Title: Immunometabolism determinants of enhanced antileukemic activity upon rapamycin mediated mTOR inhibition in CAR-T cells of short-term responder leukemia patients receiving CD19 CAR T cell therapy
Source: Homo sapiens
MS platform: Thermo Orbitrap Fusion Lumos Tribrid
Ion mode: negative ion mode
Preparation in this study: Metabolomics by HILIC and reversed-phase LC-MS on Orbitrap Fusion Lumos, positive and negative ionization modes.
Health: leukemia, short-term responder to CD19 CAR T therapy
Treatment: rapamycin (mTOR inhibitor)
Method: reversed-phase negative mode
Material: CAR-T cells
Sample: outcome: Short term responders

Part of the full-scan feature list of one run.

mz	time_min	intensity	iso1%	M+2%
1115.460	1.07	1.2e6	28	-
1107.293	1.07	1.1e6	-	-
1047.472	1.07	1.1e6	25	-
824.808	1.07	1.1e6	-	-
1276.759	1.07	1.0e6	-	-
1344.746	1.07	9.7e5	-	-
1182.765	1.07	9.6e5	64	-
1114.778	1.07	9.5e5	86	-
623.394	1.07	9.3e5	53	-
1120.781	1.07	8.9e5	-	-
1141.286	1.07	8.6e5	72	-
1284.746	1.07	8.5e5	36	-
843.329	1.07	8.2e5	91	-
1093.132	1.07	8.1e5	-	-
1352.733	1.07	7.8e5	-	-
1121.119	1.07	7.8e5	-	-
1206.110	1.07	7.7e5	-	-
248.960	1.08	5.4e7	5	2
604.872	1.08	1.4e7	12	9
536.884	1.08	1.3e7	10	8
180.973	1.08	1.3e7	4	-
468.897	1.08	1.0e7	10	8
706.853	1.08	1.7e6	33	-
1052.791	1.08	7.8e5	-	-
112.986	1.09	6.3e7	2	1
400.909	1.09	5.3e6	8	7
332.922	1.09	3.5e6	-	-
888.795	1.09	2.2e6	-	-
688.834	1.09	1.7e6	-	-
756.821	1.09	1.5e6	-	-
670.860	1.09	1.5e6	-	-
772.840	1.09	1.5e6	-	-
704.853	1.09	1.5e6	-	-
620.846	1.09	1.4e6	-	-
712.840	1.09	1.4e6	-	-
814.821	1.09	1.4e6	-	-
552.858	1.09	1.3e6	-	-
738.847	1.09	1.3e6	-	-
780.827	1.09	1.1e6	-	-
746.834	1.09	1.1e6	-	-
